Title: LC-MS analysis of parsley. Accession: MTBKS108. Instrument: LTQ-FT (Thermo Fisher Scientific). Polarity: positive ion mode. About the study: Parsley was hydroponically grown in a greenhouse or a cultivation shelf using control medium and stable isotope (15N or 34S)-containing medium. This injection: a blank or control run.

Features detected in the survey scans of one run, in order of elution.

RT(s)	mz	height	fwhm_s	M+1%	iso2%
3924	613.8943	5.3e3	65	-	-
3924	480.4458	5.2e3	13	-	-
3924	736.6682	5.0e3	38	-	-
3924	690.6282	4.6e3	40	-	-
3924	552.5110	4.4e3	11	-	-
3929	364.2328	4.7e3	109	-	-
3933	343.2661	7.0e3	34	-	-
3933	581.5668	6.9e3	11	-	-
3933	526.1804	6.6e3	11	-	-
3933	649.9845	6.5e3	9	-	-
3933	341.2505	5.0e3	16	-	-
3933	613.8749	4.7e3	16	-	-
3935	581.5811	6.3e3	22	-	-
3935	526.1949	5.5e3	54	-	-
3940	581.5729	6.7e3	9	-	-
3940	526.1855	6.3e3	20	-	-
3940	649.9897	6.3e3	13	-	-
3940	480.4330	4.9e3	29	-	-
3940	613.8817	4.2e3	22	-	-
3956	526.2093	5.9e3	20	-	-
3956	322.1859	5.9e3	18	22	-
3956	581.5980	5.8e3	11	-	-
3956	327.2711	4.7e3	36	-	-
3956	480.4532	4.4e3	16	-	-
3960	343.2661	7.7e3	54	26	-
3960	613.9038	5.2e3	16	-	-
3960	341.2504	5.2e3	22	-	-
3960	1381.2324	4.9e3	13	-	-
3960	1104.9981	4.1e3	11	-	-
3962	581.5883	7.5e3	29	-	-
3962	526.2005	7.2e3	16	-	-
3962	480.4449	5.5e3	13	-	-
3962	736.6749	5.1e3	18	-	-
3962	850.0053	4.3e3	27	-	-
3962	552.5115	4.1e3	22	-	-
3967	526.1868	7.5e3	11	-	-
3967	649.9922	6.8e3	34	-	-
3967	480.4306	5.5e3	20	-	-
3967	736.6524	5.4e3	22	-	-
3969	341.2504	5.0e3	20	25	-
